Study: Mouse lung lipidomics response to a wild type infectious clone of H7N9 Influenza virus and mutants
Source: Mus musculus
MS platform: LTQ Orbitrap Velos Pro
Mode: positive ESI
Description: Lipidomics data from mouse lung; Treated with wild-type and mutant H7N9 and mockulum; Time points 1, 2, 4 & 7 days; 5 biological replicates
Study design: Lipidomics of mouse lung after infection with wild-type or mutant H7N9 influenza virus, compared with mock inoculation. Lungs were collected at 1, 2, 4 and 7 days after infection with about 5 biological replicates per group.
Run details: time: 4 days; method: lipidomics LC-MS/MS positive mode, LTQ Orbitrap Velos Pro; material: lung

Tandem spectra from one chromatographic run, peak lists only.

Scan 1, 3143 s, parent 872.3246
184.1798 40
265.1315 9
281.0322 7
297.0600 7
478.4923 26
502.4495 39
503.2063 16
538.5127 7
575.5702 17
588.3969 9
590.4636 9
591.4316 11
592.3822 10
611.6891 6
615.3075 26
616.5217 26
687.7594 30
699.2114 9
713.8684 5
741.3279 5
766.8590 8
777.1981 14
782.6890 5
795.4126 6
797.6753 6
798.6681 7
804.6364 5
811.6588 83
812.6210 100
813.5723 24
836.5480 15
837.6017 7
840.5050 7
853.7677 13
854.6475 63
855.7432 13

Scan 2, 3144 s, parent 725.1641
184.0181 5
338.3316 7
362.1849 5
364.4176 10
388.3625 37
389.3290 29
542.5344 4
583.6061 9
584.5276 42
600.6508 9
665.7126 4
666.5168 100
679.7158 4
680.5575 15
706.6627 14
707.6860 12

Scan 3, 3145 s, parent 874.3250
90.1245 5
100.1121 28
147.8967 4
184.0732 59
226.0323 5
265.0192 5
268.1830 4
270.3049 5
281.0494 6
298.7816 4
300.0140 100
381.2184 6
385.3249 5
392.9465 5
478.3270 28
485.1484 5
502.3297 41
555.0078 5
575.5074 6
601.5492 5
603.5622 4
613.6285 5
621.1390 5
688.1590 5
747.4963 6
792.2449 7
821.2281 5

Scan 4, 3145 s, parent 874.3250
183.9782 21
222.8344 4
300.0696 48
341.3427 5
478.4110 100
502.3448 71
504.3688 7
534.2634 10
552.0754 9
558.3619 63
565.2407 4
576.4948 4
577.6448 4
594.3099 7
605.4415 7
618.2900 19
620.2260 7
689.7114 39
755.5658 4
814.4758 68
815.6003 12
838.3839 7
855.6792 9
856.7080 36
857.6830 5

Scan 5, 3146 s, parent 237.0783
116.9683 22
134.9789 3
195.0363 39
237.0797 100

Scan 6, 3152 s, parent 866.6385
184.0429 7
650.4908 4
681.6554 100
725.7045 7
781.6362 10
784.8038 4
806.7178 12
807.7037 13
808.7672 17
848.6031 19

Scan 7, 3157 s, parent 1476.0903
538.5888 5
560.5325 6
666.3103 6
699.5121 9
717.7850 16
718.6426 79
719.5135 5
732.5616 16
743.4647 11
744.6263 22
755.6794 13
756.6359 6
758.6491 100
759.6633 18
760.6653 13
772.5472 12
797.2610 6
853.7621 4
875.5177 11
916.0796 5
941.7191 38
942.7996 18
1040.7537 7
1110.3315 8
1417.1902 15
1432.7378 6

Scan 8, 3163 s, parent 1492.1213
732.6396 52
733.6144 76
734.6128 60
746.5962 6
747.7075 12
748.6757 9
758.6582 67
759.6422 100
760.6089 57
772.7281 9
773.6511 12
774.6333 11
916.7070 5
917.7922 6
942.7009 6
943.8591 4
1433.1439 12

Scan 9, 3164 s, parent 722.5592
146.9819 6
184.0733 100
185.0770 26
186.0777 10

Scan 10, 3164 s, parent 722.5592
183.9785 100
184.9932 30
185.9879 14
362.2049 13
364.2457 8
598.5059 32
704.5026 4

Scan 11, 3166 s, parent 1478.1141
720.6067 83
734.6226 11
758.6116 100
759.2769 4
772.6304 15
903.7013 5
941.7388 7
1419.1393 6

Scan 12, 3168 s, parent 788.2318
184.0196 18
355.0406 12
371.0898 17
429.1201 5
445.1005 8
603.5751 27
646.7335 5
647.5555 92
665.5665 7
728.5193 6
729.5558 6
744.6852 7
745.5055 100
770.5822 7

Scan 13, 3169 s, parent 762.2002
184.0734 100
185.0770 34
186.0777 28
187.0810 4
355.0696 5
357.0680 6
621.4849 7

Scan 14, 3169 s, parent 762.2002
184.0525 100
185.0512 35
186.0620 33
187.1651 6
267.0094 6
355.0823 31
356.0648 15
357.0816 26
371.1042 31
372.1221 19
373.1123 33
429.0819 6
430.1819 7
431.0935 13
445.0986 10
446.1250 7
447.1544 13
621.5140 21
719.5090 19

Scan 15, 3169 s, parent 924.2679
281.0746 5
341.0859 8
355.1595 22
371.2355 12
429.0923 31
445.1557 11
504.5371 7
526.3007 9
552.4838 4
610.2015 4
651.3131 5
864.6963 11
889.1184 100
906.8029 10

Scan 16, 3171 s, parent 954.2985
250.9702 5
267.0114 11
267.7504 6
268.7866 6
281.0801 9
282.0838 7
283.0107 7
324.8909 5
341.0165 18
341.9515 10
343.0342 19
355.0629 69
356.0010 22
357.0599 43
371.1095 26
372.1576 11
373.1508 31
429.0664 78
430.1420 62
431.0280 73
445.0595 18
446.1565 13
447.0915 13
503.2017 5
505.1411 19
519.1410 6
521.1913 9
594.0131 5
630.6691 5
652.2976 10
668.4904 5
888.6083 10
890.0984 19
891.1783 100
935.9758 7
936.6862 9

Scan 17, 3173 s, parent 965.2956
264.8756 16
349.1346 9
453.5065 11
605.5044 14
609.2490 5
683.8411 21
684.6823 5
685.6304 7
698.2900 8
699.9376 30
743.2012 18
782.7896 100
796.9377 34
819.8546 11
844.9493 15
906.6400 51
918.5758 13
919.6594 26
946.7896 17
947.7614 50
965.2843 30

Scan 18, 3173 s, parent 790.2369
184.0780 5
280.9799 5
355.0351 5
371.0479 5
429.0526 7
503.1037 13
605.5757 31
648.5339 11
649.5275 100
741.1003 15
746.5593 11
755.2070 5

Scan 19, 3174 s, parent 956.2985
264.2076 15
283.1542 11
299.8329 8
327.0485 9
341.1160 10
343.0581 25
345.0897 14
355.1613 55
356.0749 17
357.0570 77
358.1059 39
359.0873 17
371.1447 8
372.1973 17
373.0586 49
374.2481 8
375.2638 9
419.2052 8
429.2371 52
430.2690 37
431.0645 95
432.2592 33
433.1035 18
445.4217 12
446.0223 11
447.2408 15
448.1490 12
449.1309 12
504.2079 11
505.2157 9
521.2195 12
563.2750 11
654.3214 7
876.9806 10
892.5939 27
893.2623 100

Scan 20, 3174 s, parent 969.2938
255.2792 47
266.9645 12
281.0240 31
372.1766 15
429.1924 20
445.8347 39
713.7927 33
729.4336 18
747.2379 21
803.2831 75
823.9003 33
835.9431 46
838.8933 59
864.9772 77
869.7332 40
909.5593 36
911.8558 98
951.4371 100
952.9371 42

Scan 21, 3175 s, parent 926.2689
355.0850 22
357.0746 11
371.2820 12
430.1702 12
431.1165 13
521.2841 4
891.2449 100

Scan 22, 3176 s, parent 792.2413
184.0244 16
505.1186 6
606.6058 11
649.6066 4
650.5934 62
651.6005 100
743.1324 10
757.2590 5

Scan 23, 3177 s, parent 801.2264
184.0382 100
185.0297 11
226.0974 5
414.1131 4
416.1565 5
477.3154 4
496.4190 6
504.2521 5
526.3446 4
579.2816 7
601.6089 6
616.0533 4
616.9878 9
618.6453 10
629.6339 29
630.5502 27
636.0309 5
641.6819 5
652.5740 5
659.6656 48
660.6121 51
673.5322 6
677.6522 4
682.4233 5
741.5604 52
742.5961 57
743.6439 5
757.4027 19
758.4954 16
780.7454 6
782.5798 61
783.6669 82
784.6720 10

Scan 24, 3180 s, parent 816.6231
183.9855 10
630.5668 5
631.5870 46
675.5542 100
676.2975 5
758.5831 39
798.7612 5

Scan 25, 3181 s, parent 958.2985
269.0627 22
283.9502 9
343.0115 9
345.0728 10
346.0894 8
355.0355 12
356.0648 15
357.1219 45
358.0195 20
359.2144 15
360.9139 8
371.1193 9
374.1216 10
375.0505 14
376.2015 9
429.1152 13
430.4101 38
431.1664 63
432.1696 42
433.1364 59
434.2590 28
435.1379 18
448.2893 9
449.2064 13
450.0805 8
507.1646 10
523.3165 13
625.1474 8
653.1352 8
655.2866 10
676.6127 14
700.4294 9
894.2933 13
895.2797 100
897.7711 32
939.7727 11

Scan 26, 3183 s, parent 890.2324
184.0957 15
255.2280 27
341.0895 20
355.1529 15
429.2000 34
430.1397 17
506.4124 14
565.4136 14
578.2840 19
633.6830 16
639.0087 22
644.5327 14
648.6110 18
705.0002 16
705.7578 100
706.6222 15
712.7799 18
720.5978 13
754.5571 30
764.7715 15
766.8561 17
792.6947 14
803.1459 14
804.8352 55
806.4761 13
808.8890 23
827.7465 18
830.6581 17
831.7073 55
832.7024 15
855.6093 13
856.9309 14
858.6075 17
860.2729 14
871.7896 28
872.6459 83

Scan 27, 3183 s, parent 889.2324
194.9875 9
208.0684 9
341.1219 43
353.0832 26
355.0518 30
411.1443 10
429.1931 100
624.5205 12
628.2391 11
629.6113 13
631.4613 11
633.8135 9
637.2562 13
663.8904 13
703.7567 54
704.6918 45
706.5601 12
719.5273 9
722.4264 9
747.6158 26
787.8834 12
797.7819 9
801.8177 9
804.9348 11
806.6160 40
807.7339 53
812.6902 18
813.6415 10
830.4150 34
844.7845 14
845.5464 11
854.7935 10
861.8978 11
870.7626 60
871.5649 26
872.7024 17

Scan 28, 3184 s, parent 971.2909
290.1437 6
321.2809 10
353.0214 20
365.2067 7
372.2121 17
401.1737 18
430.2938 20
446.2052 23
475.4476 20
496.2724 14
519.2101 13
558.2216 22
586.3632 13
609.6088 10
682.6489 15
690.4016 23
750.2318 12
752.5781 7
768.7498 4
805.4413 10
807.8208 5
821.8199 6
824.3226 15
841.3315 11
890.0739 20
893.2295 18
925.2904 14
953.7894 91
955.2092 100

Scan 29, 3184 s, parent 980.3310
280.9974 20
299.1088 9
341.0920 13
343.8223 13
400.3058 9
406.2288 9
415.1357 11
429.0878 65
503.2034 32
544.1995 9
565.1983 11
593.2804 15
618.6630 9
627.6349 9
632.5281 12
665.9613 10
712.3961 11
714.7869 13
716.4607 9
720.7294 11
740.3511 19
773.1710 9
780.6721 14
807.9476 18
821.7050 12
852.6757 11
857.0070 16
881.3036 10
893.4698 11
909.0840 10
921.4993 13
922.6135 20
934.6382 11
936.9243 9
948.5275 14
962.6013 100

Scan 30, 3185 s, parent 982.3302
206.9388 23
267.0158 18
280.9440 100
324.9764 19
327.1644 28
355.0037 18
371.0039 17
417.0627 14
431.3123 36
445.2846 28
503.1031 18
505.2431 30
521.5435 16
547.1780 17
592.2007 16
655.6055 19
660.4210 26
725.6888 17
758.7365 19
782.7180 15
784.7136 41
787.6219 34
804.5048 13
806.9542 21
812.9866 17
828.6842 15
848.4672 16
858.9061 15
889.8911 27
907.6306 14
924.5977 29
929.5853 14
936.2379 19
950.7720 38
964.2739 26
964.9143 43

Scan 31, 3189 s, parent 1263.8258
597.7101 8
614.4351 27
615.1710 4
629.4164 5
631.6853 12
632.8185 16
641.4307 10
655.0449 8
685.6002 6
693.7847 10
727.6503 6
784.6119 10
793.6532 15
794.8535 15
828.7533 6
899.7806 10
923.4365 13
951.5679 8
954.6150 4
955.8013 17
956.8525 100
966.8704 11
970.8353 45
971.7498 41
972.7759 53
986.7045 13
1062.6351 9
1190.2931 12
1204.0649 9
1219.9557 7
1220.9937 14
1227.6708 6
1245.9302 68

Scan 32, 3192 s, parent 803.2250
183.9815 100
185.0830 10
478.3098 9
502.5152 13
504.5116 11
505.4096 9
549.2880 18
562.9506 15
564.1636 18
566.1387 10
582.1753 13
596.1422 11
604.6516 13
609.5663 9
611.7421 18
617.7087 17
618.5801 40
620.6636 10
633.6241 9
638.2592 18
649.7206 9
654.2856 9
660.5780 10
661.6254 25
662.4132 21
674.2651 15
733.5637 16
743.6123 85
744.6520 96
745.5137 25
758.7988 13
759.6287 21
760.6365 23
770.6172 17
784.7354 65
785.6790 45

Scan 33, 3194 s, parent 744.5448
184.0070 6
575.5544 13
601.6179 10
602.6222 13
603.5734 100
685.5223 9

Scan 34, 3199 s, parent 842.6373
183.9688 9
305.9322 6
655.6340 11
656.5900 16
657.5782 100
659.5059 7
701.5499 36
782.8032 5
783.5437 48
784.6378 6
824.6499 11

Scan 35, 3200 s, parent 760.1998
184.0348 100
185.0037 18
355.0446 23
371.1008 31
429.0916 5

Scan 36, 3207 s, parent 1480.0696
184.0732 100
185.0767 15
186.0779 5
1297.4989 12

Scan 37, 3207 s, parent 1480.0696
478.4285 9
720.7111 38
721.6189 100
722.6676 46
723.5467 26
732.7092 6
733.6959 30
734.7596 13
735.7014 17
736.7452 19
737.6884 9
747.7576 26
748.8495 12
749.6985 9
758.7147 50
759.7639 60
760.6006 90
761.7836 57
774.8151 13
790.8812 4
874.8009 5
884.0352 5
904.7889 6
942.7366 8
944.1124 4
944.7430 7
1174.0161 8
1340.1685 7
1422.3528 19
1462.9938 7
1464.4800 5

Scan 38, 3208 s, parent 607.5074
279.1990 46
495.3090 11
551.3324 100
589.5808 9

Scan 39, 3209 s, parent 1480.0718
720.6847 61
721.7026 86
722.6934 49
732.5845 9
733.7665 37
734.7179 39
735.6836 19
736.8599 12
746.6511 9
747.7659 19
748.7568 12
758.7450 65
759.5920 91
760.6328 100
761.5306 8
772.6808 12
773.6866 15
774.7367 15
790.7178 9
883.6813 5
904.7856 9
941.6836 7
943.8943 11
1172.9784 11
1421.2303 15

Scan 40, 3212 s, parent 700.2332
207.0071 5
223.0481 15
267.0016 5
281.0281 7
297.0605 7
341.1035 5
355.0712 48
371.0909 98
429.1228 22
445.0967 100
519.1539 18
593.1418 4
